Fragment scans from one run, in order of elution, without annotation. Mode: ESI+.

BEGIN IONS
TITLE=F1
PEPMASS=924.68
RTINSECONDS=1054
587.2776 999
588.1259 843
586.1561 776
584.2397 400
583.4009 364
589.0693 312
907.2482 301
905.8315 223
566.8439 152
562.6395 142
582.2784 123
564.8849 122
637.4838 103
515.1704 94
667.9795 91
811.9784 84
809.4513 83
506.9652 81
END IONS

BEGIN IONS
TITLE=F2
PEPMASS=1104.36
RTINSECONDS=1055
742.0645 999
741.3894 745
564.3416 539
1071.8611 227
989.1664 205
985.4308 205
767.3726 197
562.3828 196
1031.0430 169
447.2495 159
745.5699 144
400.3654 123
587.1880 115
746.3369 106
742.6722 102
743.5229 101
1024.8136 83
692.3640 73
END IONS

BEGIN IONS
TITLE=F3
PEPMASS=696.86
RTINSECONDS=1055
596.5804 999
652.5412 658
678.5382 617
383.9758 611
675.4552 583
360.2526 567
425.2252 518
550.4353 471
627.9566 421
441.8976 408
380.3317 375
597.8446 366
609.2128 362
677.8070 346
679.1801 343
488.2878 332
638.3577 319
490.4385 317
END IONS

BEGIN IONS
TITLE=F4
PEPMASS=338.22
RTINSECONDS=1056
194.1813 999
193.1235 571
116.0474 440
292.1223 378
320.1529 347
291.0242 195
195.1748 165
223.1763 88
198.1917 70
117.0602 62
167.2029 50
114.1470 42
240.0871 37
END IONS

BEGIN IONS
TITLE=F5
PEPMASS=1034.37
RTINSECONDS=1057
961.2706 999
948.6248 603
819.2087 230
756.3477 214
586.3464 208
915.0857 174
713.0275 151
850.3673 132
947.5309 127
738.2117 106
853.6782 93
866.1842 58
1001.4833 56
501.7116 52
619.5850 52
514.3155 47
675.3695 40
1015.2717 37
END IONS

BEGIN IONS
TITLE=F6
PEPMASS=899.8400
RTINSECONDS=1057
564.3644 999
563.7596 461
813.3651 245
698.8567 239
528.4856 203
587.2023 190
615.0322 182
583.4657 163
754.4532 150
745.1852 146
490.3033 136
842.2955 121
343.9329 110
753.5558 110
734.1023 106
788.3137 81
845.2467 69
862.7448 66
END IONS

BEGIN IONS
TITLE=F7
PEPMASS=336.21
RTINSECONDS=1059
193.1496 999
289.9556 145
116.0471 114
END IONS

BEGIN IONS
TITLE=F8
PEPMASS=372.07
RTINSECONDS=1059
268.2874 999
338.2654 854
354.0182 673
259.2155 208
225.1228 195
275.0485 132
336.2041 117
135.1642 106
114.0024 97
256.2311 85
344.0120 53
210.2237 52
293.8833 44
224.0824 43
313.2926 38
353.2356 38
340.7754 34
319.8101 32
END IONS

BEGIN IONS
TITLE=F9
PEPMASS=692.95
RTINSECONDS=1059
358.2089 999
674.4072 272
578.2806 172
334.1430 150
657.9587 150
475.4482 123
380.2473 121
381.2885 110
321.0571 102
452.0978 98
675.4226 85
579.5610 82
404.9344 81
376.2556 75
648.8732 75
564.5495 57
339.2753 57
382.1538 54
END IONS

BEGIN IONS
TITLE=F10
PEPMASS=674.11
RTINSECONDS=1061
655.9373 999
521.2445 939
588.3667 693
383.9772 658
521.9537 645
620.5106 553
509.3476 522
543.0612 494
484.3512 485
638.2542 480
583.5570 428
415.3591 420
610.3441 412
485.9044 411
468.9073 353
294.3642 348
574.3115 323
327.3111 307
END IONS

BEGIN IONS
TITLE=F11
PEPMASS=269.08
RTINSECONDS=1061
251.0355 999
155.1389 409
251.7268 340
225.7909 290
191.2160 91
125.0448 77
240.0841 74
233.0510 65
222.9391 52
221.9859 45
124.0809 42
218.8340 39
123.0646 34
211.1086 31
241.0545 31
END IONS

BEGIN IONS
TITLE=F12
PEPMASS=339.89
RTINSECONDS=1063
194.2228 999
292.9884 856
321.1479 801
322.2385 523
116.1152 396
117.1333 234
114.0808 166
323.2517 100
223.1190 86
327.9933 71
170.0371 67
240.1348 66
150.1430 60
284.1730 59
199.1332 56
292.0848 53
290.9294 50
293.9754 42
END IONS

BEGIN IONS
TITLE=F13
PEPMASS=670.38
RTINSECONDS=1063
380.0716 999
310.1494 667
598.2352 588
659.1866 539
571.0879 496
530.4908 351
627.2568 347
637.3914 325
396.0789 293
533.8017 270
560.1410 249
312.3787 212
580.1791 204
508.4862 185
380.8481 180
516.4865 178
529.7684 172
613.5745 156
END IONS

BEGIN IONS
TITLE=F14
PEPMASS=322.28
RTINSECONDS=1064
116.0682 999
189.2083 215
207.0625 185
276.2046 176
179.2138 140
114.0466 106
133.1096 59
147.1465 58
119.1316 54
109.1377 44
210.1953 43
123.0571 34
END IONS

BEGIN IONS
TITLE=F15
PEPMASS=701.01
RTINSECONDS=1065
364.3418 999
682.1017 818
683.3000 442
365.2676 433
361.7404 405
362.3999 252
360.3458 164
358.2650 157
586.6018 127
588.9992 127
585.9692 125
519.0443 125
629.1885 125
555.9822 120
344.2049 99
623.1776 87
567.1282 79
472.1682 78
END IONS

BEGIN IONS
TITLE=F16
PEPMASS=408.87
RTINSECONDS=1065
362.2720 999
390.0597 852
389.2741 750
336.2016 567
305.9110 546
324.1402 510
279.1821 321
336.9799 283
312.0104 270
391.4029 238
373.3349 225
311.2687 223
264.0782 200
344.9299 192
200.9839 173
209.1317 168
187.1917 152
349.3488 152
END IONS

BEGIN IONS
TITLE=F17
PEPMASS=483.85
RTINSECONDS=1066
466.1267 999
280.2454 917
333.1718 536
397.7816 519
260.0434 486
366.3596 446
320.1680 410
465.1733 367
394.1930 353
445.2069 340
439.4075 244
448.0585 241
344.3140 176
338.0154 156
328.3256 150
409.9877 144
283.3062 143
391.2136 85
END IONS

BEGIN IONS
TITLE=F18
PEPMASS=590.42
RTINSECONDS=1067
488.2442 999
359.1788 606
378.3223 558
570.7294 544
572.1392 455
292.0093 454
572.8099 443
521.7961 443
389.4220 404
422.0184 309
376.4413 282
490.3372 246
555.1534 214
330.7328 200
363.2623 197
502.4641 196
390.1345 192
501.7070 165
END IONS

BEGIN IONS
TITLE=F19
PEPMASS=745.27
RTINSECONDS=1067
521.0636 999
374.2822 327
348.1975 304
727.2087 269
392.2076 236
384.3313 177
394.2228 175
390.1208 151
657.4828 142
334.3439 128
709.3943 127
292.2486 123
376.0930 111
547.3172 92
529.1833 88
577.1145 87
359.4063 83
630.2437 79
END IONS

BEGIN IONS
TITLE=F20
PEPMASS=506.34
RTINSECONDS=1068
366.1877 999
434.2069 465
488.2135 215
294.2176 137
367.1628 65
380.2015 43
435.3413 36
END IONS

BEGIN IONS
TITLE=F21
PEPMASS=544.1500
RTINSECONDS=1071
222.0187 999
526.2778 407
319.2171 198
428.1121 158
303.3011 157
471.9674 129
517.8551 124
507.5815 109
417.3017 96
320.2247 93
429.1111 84
292.0475 79
525.2926 77
355.0892 74
508.1900 71
367.4316 67
343.8646 65
498.2306 61
END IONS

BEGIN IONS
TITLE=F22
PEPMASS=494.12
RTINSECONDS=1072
292.1755 999
359.2447 531
193.1443 214
376.1779 189
337.3076 77
475.0505 61
476.0848 53
378.1847 51
336.1843 50
394.0630 48
484.5847 42
377.3431 34
273.9365 31
360.2090 30
END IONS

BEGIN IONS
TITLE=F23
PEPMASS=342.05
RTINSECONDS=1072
322.2746 999
324.3689 777
268.0829 480
257.0989 456
322.9653 425
263.8207 338
323.6975 273
295.0729 262
161.1177 261
307.1234 252
290.2276 185
225.2146 182
185.2235 171
299.0512 166
292.7018 153
255.1661 146
326.2657 139
230.2698 136
END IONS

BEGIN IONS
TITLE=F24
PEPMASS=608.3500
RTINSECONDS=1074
408.2375 999
480.2953 348
536.3834 185
590.2617 67
380.1780 60
336.1542 33
END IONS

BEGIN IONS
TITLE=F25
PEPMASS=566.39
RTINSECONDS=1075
547.2700 999
493.3172 739
548.2632 219
494.2852 172
492.4600 162
381.2576 126
529.2646 98
380.1963 90
475.3085 88
325.1411 51
324.1392 45
END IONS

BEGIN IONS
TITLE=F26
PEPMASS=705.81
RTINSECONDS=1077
687.3403 999
686.7141 266
688.2153 251
590.9869 145
590.2463 121
334.3016 91
337.0350 81
626.4438 80
371.7997 79
434.3563 75
354.1139 69
520.1163 61
507.3182 61
522.1012 59
555.1329 58
550.0161 57
506.1964 52
615.0222 49
END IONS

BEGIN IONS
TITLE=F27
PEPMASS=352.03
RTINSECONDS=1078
223.1909 999
334.1853 462
306.0732 325
237.1047 217
333.1435 183
219.2022 130
116.1487 118
128.0185 107
154.0707 103
282.2480 53
264.2027 52
184.2034 48
218.0240 45
130.0616 43
228.2735 41
181.1981 38
193.0542 36
113.9509 31
END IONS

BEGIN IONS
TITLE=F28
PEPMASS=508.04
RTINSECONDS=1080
292.1889 999
435.2357 379
359.0954 376
376.2220 331
394.3135 258
489.7897 222
366.3221 124
488.8014 121
367.1692 118
378.0565 115
408.2895 114
193.0945 81
360.0888 71
436.1411 68
371.1974 66
302.0270 51
433.8972 47
422.1281 44
END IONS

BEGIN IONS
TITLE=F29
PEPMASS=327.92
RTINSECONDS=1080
310.3505 999
233.1684 446
228.1186 433
308.9995 360
255.3037 360
251.0700 321
239.2729 270
246.0924 261
214.1369 164
216.1199 145
287.9717 140
292.1353 110
136.1520 103
293.2198 85
154.0536 80
207.9201 79
153.1626 68
300.1390 66
END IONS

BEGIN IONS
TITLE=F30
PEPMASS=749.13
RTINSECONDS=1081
685.3489 999
703.2601 768
376.1655 424
292.1283 396
394.2421 237
378.1946 156
570.3640 148
730.1139 121
359.1854 115
731.1707 114
588.4206 101
646.3824 91
360.2235 80
713.2570 79
274.0929 54
667.5092 50
714.2434 48
350.3841 46
END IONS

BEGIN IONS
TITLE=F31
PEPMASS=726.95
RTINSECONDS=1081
708.2145 999
394.2030 828
580.3921 678
581.3614 622
625.2125 505
709.5088 437
374.1718 292
579.2371 245
692.6254 208
292.1768 177
528.4573 169
386.2094 167
371.4005 159
372.8141 150
388.3473 131
390.2747 127
356.3517 116
337.0073 109
END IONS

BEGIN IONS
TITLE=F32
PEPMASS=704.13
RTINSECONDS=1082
362.2586 999
684.9625 812
363.3185 637
685.6407 579
686.5530 509
589.2473 414
604.4624 385
659.3340 352
588.1819 338
525.4429 287
364.3366 275
350.2725 229
547.2223 226
376.1611 213
394.1426 206
500.0516 176
571.3979 175
395.1448 175
END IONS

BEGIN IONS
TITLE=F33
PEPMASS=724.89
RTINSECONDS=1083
385.2108 999
384.1227 634
707.2395 300
705.8638 127
677.5411 117
386.1351 115
352.6987 106
610.3481 104
666.2108 75
469.1831 73
591.1819 72
623.4006 66
629.5654 58
335.8716 55
370.7697 48
518.5570 48
588.0231 47
691.1265 47
END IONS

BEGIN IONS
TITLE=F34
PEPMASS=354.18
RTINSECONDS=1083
208.1339 999
193.1547 585
336.1956 489
222.9368 354
322.2925 335
116.1098 144
252.1041 124
222.0482 103
240.0932 98
171.0750 95
114.1374 32
174.8963 31
END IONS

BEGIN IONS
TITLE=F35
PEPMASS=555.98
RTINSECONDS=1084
484.3721 999
302.2068 410
538.2164 290
393.9957 172
386.1057 165
537.5271 146
483.4543 140
393.2062 117
526.1656 83
392.2510 82
427.0871 60
237.1534 55
300.8102 50
370.3160 48
411.0940 46
412.2407 44
341.3328 44
306.1990 40
END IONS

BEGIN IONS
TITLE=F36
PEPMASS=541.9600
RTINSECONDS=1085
523.1409 999
523.9521 748
506.1943 374
386.0460 300
302.2109 205
524.7097 189
498.1874 173
347.9564 144
291.2628 119
338.2277 106
324.1005 93
427.6525 82
376.1781 75
335.8900 68
434.3077 67
301.3671 67
208.1296 67
255.3017 65
END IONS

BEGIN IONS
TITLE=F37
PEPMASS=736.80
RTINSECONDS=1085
498.4267 999
600.0592 579
474.4289 571
480.2093 439
456.6873 425
718.2894 291
712.6062 250
481.4194 250
719.4824 249
475.3318 216
689.7078 214
622.2382 159
677.3466 142
512.2936 132
335.1887 117
543.2361 112
635.4796 110
702.9868 94
END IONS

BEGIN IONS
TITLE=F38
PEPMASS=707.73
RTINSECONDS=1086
689.3731 999
671.0904 598
556.3459 223
671.9800 195
653.0729 108
635.2499 107
538.0157 98
334.2952 92
465.1133 86
335.3784 85
462.2594 82
571.0075 79
522.4038 79
306.2523 79
567.5571 78
303.8863 78
375.0676 75
574.2560 74
END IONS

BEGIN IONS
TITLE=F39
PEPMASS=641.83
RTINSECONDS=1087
623.2992 999
569.1514 636
588.3013 501
497.2492 480
567.3219 471
440.4161 455
489.7882 402
616.6391 359
527.1746 348
543.5880 345
306.0390 318
412.3838 258
367.6840 202
452.3337 188
368.9241 168
524.8649 164
613.3350 160
595.3469 146
END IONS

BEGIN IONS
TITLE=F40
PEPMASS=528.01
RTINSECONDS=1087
509.1696 999
511.1176 388
510.1114 269
303.3512 207
302.1697 94
414.0232 73
304.1837 65
437.0895 60
455.1919 58
295.3485 54
491.3007 37
484.0004 36
415.2425 34
283.0298 34
456.4574 33
END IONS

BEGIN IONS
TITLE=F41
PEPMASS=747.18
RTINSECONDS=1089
645.3361 999
360.1241 939
359.1563 859
306.1501 784
375.2068 660
374.1368 655
292.2012 521
575.8070 410
729.3861 346
642.7146 306
712.2917 290
547.3705 285
530.3729 277
307.1359 271
548.3114 238
574.7853 238
376.1098 208
728.2990 205
END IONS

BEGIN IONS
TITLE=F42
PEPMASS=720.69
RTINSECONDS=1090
365.4460 999
636.4657 987
703.5092 968
674.8796 781
381.3661 570
404.2606 555
584.2062 539
702.5768 491
354.1429 478
701.6975 477
377.4127 450
385.3243 447
274.1324 434
682.6859 427
527.1435 426
606.6893 416
362.2188 396
275.1554 364
END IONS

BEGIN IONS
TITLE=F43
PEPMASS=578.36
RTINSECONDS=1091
506.2451 999
530.2545 459
380.1450 321
507.4077 169
324.1454 139
343.8681 122
560.3042 103
230.1331 93
531.2474 86
308.1795 77
548.2411 72
416.2128 57
404.2816 53
408.2851 48
442.1324 32
458.3815 31
END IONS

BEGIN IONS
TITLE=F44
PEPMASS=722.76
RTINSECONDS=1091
586.1880 999
384.3150 820
703.8353 364
517.8513 314
501.9670 288
351.2635 215
331.0535 163
337.1916 158
650.5472 158
641.4370 145
602.4583 127
408.1140 123
486.4493 118
385.3833 117
702.1390 115
695.2224 113
332.2897 106
354.2601 90
END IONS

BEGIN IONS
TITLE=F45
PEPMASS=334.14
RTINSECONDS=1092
191.1214 999
193.1505 592
288.1732 491
219.1790 476
316.1005 474
270.2192 118
306.3036 89
290.2770 86
140.0398 52
116.1141 50
237.2617 40
272.2378 39
114.1022 38
163.1669 31
END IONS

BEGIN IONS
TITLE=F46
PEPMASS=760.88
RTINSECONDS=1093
292.2686 999
360.2674 628
378.1637 589
742.0328 545
547.3020 534
376.0597 400
659.4175 397
521.0870 324
322.2226 319
400.4146 302
726.2209 278
359.2147 278
408.0422 268
589.3937 264
742.9720 234
389.4779 215
708.6302 204
277.9082 199
END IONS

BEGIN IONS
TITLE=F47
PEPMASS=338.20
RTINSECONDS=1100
320.2675 999
114.1404 884
292.3265 540
116.0361 249
274.2047 215
207.2324 212
291.7071 205
170.0812 86
197.8172 84
189.1204 81
223.2032 61
179.0834 60
240.1510 38
END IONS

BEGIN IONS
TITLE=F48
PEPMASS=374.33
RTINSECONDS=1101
259.1097 999
277.2482 321
338.1717 311
356.3434 266
138.0628 131
310.9301 70
200.1336 70
269.0065 66
268.2445 57
192.0257 57
116.1236 53
193.0484 49
355.6600 43
172.1575 35
305.9089 33
226.2334 30
END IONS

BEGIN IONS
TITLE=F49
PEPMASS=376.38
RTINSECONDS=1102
152.0430 999
207.9850 895
176.0892 107
190.0475 59
279.0919 30
END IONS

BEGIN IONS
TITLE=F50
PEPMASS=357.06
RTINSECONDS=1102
338.2688 999
210.1981 338
339.1642 306
321.0364 294
224.0993 247
293.1082 216
112.1093 196
181.1264 185
193.2378 162
273.2329 160
199.8560 150
254.2977 142
282.2089 122
117.0590 119
286.1207 103
323.8375 100
114.0742 88
286.9362 65
END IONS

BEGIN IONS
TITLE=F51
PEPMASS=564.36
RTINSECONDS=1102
491.3101 999
408.1695 590
492.2916 319
381.2270 260
490.4773 246
380.2490 218
308.1309 52
382.2539 51
309.1767 47
END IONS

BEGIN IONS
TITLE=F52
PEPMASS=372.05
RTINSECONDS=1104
338.1151 999
353.9524 638
116.1147 106
259.2190 71
114.1369 71
123.0624 35
336.3985 32
END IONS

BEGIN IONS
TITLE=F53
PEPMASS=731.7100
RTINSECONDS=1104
377.1952 999
376.1621 725
378.2801 582
359.0430 100
713.3447 100
360.2575 79
563.1746 73
695.3630 70
714.1927 53
292.0033 46
627.9414 44
634.5452 34
632.9528 34
694.3066 30
END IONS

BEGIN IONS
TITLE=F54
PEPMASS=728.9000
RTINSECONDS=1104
375.3600 999
374.1578 703
394.0557 529
376.3078 515
711.5779 264
627.4749 247
694.2012 233
709.9303 229
561.1833 226
505.1508 188
292.3286 186
395.0440 148
373.4167 138
358.3994 135
614.4521 126
677.7603 115
357.1008 105
342.2076 102
END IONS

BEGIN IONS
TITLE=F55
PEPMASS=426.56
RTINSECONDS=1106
390.1263 999
366.2098 975
408.2935 615
315.2055 579
362.9200 480
367.9706 479
397.8835 435
301.1153 368
384.2860 349
199.2482 341
308.3628 224
393.1978 200
252.9093 113
330.2736 108
252.0299 97
392.2481 93
352.0401 93
335.0728 90
END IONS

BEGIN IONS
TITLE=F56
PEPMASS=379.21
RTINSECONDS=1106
155.0509 999
211.1891 663
176.0616 94
193.0827 69
209.0861 52
152.9833 49
152.0327 46
208.0172 35
END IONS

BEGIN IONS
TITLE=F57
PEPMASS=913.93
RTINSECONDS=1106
586.2357 999
580.5572 688
870.4202 633
530.3480 368
850.1022 340
812.4543 316
868.4344 245
512.2921 243
675.1191 235
841.2048 212
560.2998 210
799.9945 115
854.7040 110
823.4153 107
744.9503 91
618.7072 86
730.5503 82
584.3215 57
END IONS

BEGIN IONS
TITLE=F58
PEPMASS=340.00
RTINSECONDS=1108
133.0967 999
321.1121 670
114.0435 546
131.0724 452
276.2440 345
293.1852 267
207.0767 238
115.0215 233
189.1787 164
275.1373 162
208.1243 147
277.2928 81
134.1277 73
322.2748 67
227.2668 66
179.1428 62
131.9753 61
123.0489 51
END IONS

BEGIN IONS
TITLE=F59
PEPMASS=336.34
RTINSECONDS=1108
130.1504 999
276.2034 401
128.0990 375
207.2314 161
189.1439 155
193.1784 56
224.2719 52
123.1305 44
303.8847 34
133.1008 32
119.1192 32
END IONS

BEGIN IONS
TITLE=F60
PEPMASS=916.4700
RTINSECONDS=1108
578.0775 999
579.0087 335
562.2613 162
898.8972 70
779.3219 34
407.9073 34
899.7292 32
505.9391 31
617.0797 31
END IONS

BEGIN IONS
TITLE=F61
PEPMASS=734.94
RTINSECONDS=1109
382.2273 999
377.2739 856
380.2928 761
378.2970 551
379.3079 537
376.3170 495
381.2852 454
END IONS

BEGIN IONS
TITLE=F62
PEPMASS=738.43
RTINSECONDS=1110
384.2225 999
382.2776 723
380.2426 364
379.1672 305
383.1307 245
385.2228 122
720.8054 37
499.9679 30
END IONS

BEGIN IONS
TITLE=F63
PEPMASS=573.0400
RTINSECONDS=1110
553.9262 999
540.2316 251
428.0516 218
555.0580 109
541.2822 67
384.2733 62
386.2341 56
466.0095 51
302.2548 51
558.0094 46
357.9136 40
528.1477 39
541.9975 33
499.0520 33
429.3609 32
END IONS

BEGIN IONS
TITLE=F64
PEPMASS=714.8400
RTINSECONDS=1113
376.2736 999
361.0672 943
360.0560 884
377.3738 726
547.1252 665
697.5985 524
568.3515 385
475.3655 251
347.6804 250
708.4866 240
380.4519 224
566.5774 200
643.3539 193
311.1134 192
361.7302 191
394.3876 188
582.2619 165
519.1750 158
END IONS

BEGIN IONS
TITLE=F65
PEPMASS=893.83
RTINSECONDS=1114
876.7637 999
809.0393 720
821.3531 534
539.1674 464
826.5120 410
798.1147 383
596.3456 336
672.2155 297
661.6031 218
537.3037 213
522.3173 194
469.5365 154
534.5181 119
397.7667 101
541.2456 87
412.1321 84
542.2729 59
540.3831 54
END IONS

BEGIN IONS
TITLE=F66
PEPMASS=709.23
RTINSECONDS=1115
691.0621 999
355.0338 642
336.0909 323
636.3884 294
689.7603 294
674.7309 279
394.0441 231
654.7648 196
452.3770 196
470.4441 188
338.0673 180
594.2565 178
354.0762 165
510.0952 163
612.4974 160
672.5148 145
575.3394 138
321.3732 137
END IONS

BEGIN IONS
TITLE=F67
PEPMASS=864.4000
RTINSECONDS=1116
510.2892 999
828.2795 641
702.9039 621
526.7766 400
493.8377 331
506.8643 330
659.8740 330
793.0415 317
748.3124 270
786.1332 268
729.2365 267
617.7961 240
805.0406 200
846.6375 182
829.5419 172
558.0463 143
743.8496 117
647.5798 116
END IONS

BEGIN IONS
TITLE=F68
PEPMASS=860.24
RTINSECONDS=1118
506.3863 999
812.1782 475
781.2672 436
586.9385 357
841.5895 339
394.7606 330
718.7925 311
723.9619 305
562.4783 251
371.9290 207
545.7909 205
507.4053 197
690.7573 187
743.3812 181
362.8327 179
309.9676 163
314.2003 159
412.1169 146
END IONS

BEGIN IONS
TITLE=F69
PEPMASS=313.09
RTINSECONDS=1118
204.9415 999
149.1177 667
204.1701 546
238.1954 256
91.1241 206
294.2655 99
271.1443 63
295.3151 49
297.1576 48
237.0177 43
163.8357 36
208.0950 31
END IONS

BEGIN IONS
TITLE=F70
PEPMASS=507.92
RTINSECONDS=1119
292.0854 999
359.0654 536
193.0073 250
376.1511 196
274.1507 189
489.2050 124
322.2613 93
208.9080 93
490.2852 88
394.1383 78
263.0995 71
434.3651 71
459.9514 67
370.8506 65
302.2894 60
249.9016 60
289.0065 57
394.9844 52
END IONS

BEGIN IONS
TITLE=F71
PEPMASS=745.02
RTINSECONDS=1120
374.2317 999
359.0650 565
306.1824 368
376.3255 295
727.1240 290
394.0908 215
392.1065 204
681.3939 167
725.9622 143
378.2869 138
292.1760 117
529.3228 106
521.1862 97
360.0572 82
699.4287 81
574.5851 79
545.0072 72
390.1437 70
END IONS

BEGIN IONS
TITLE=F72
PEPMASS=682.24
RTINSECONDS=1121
392.4247 999
292.2657 450
359.1013 396
663.4559 387
647.6577 228
545.7597 207
600.5029 180
278.2916 166
550.3014 161
664.5179 158
546.5021 153
271.0349 143
588.9410 130
207.1668 125
305.3047 117
268.2531 114
586.1478 110
394.0748 108
END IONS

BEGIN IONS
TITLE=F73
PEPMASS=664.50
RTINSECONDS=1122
646.3307 999
394.2014 392
292.1280 283
376.2279 249
378.3353 223
562.5415 221
278.1075 203
528.0330 140
358.3832 121
379.3428 120
561.8912 120
534.2810 115
392.4465 114
358.9973 110
563.3879 104
523.0057 100
349.3300 96
476.4757 95
END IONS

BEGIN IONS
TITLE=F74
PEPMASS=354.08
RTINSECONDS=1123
208.1107 999
193.1540 653
336.3936 453
222.9516 303
322.2244 294
252.1462 159
116.0065 130
335.6797 124
171.0203 88
240.1991 85
222.2046 78
114.1305 39
END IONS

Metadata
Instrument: LTQ Advantage Max spectrometer
Run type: standard
Method: LTQ Advantage Max
Dataset: Cyanobacteria, secondary metabolites
Accession: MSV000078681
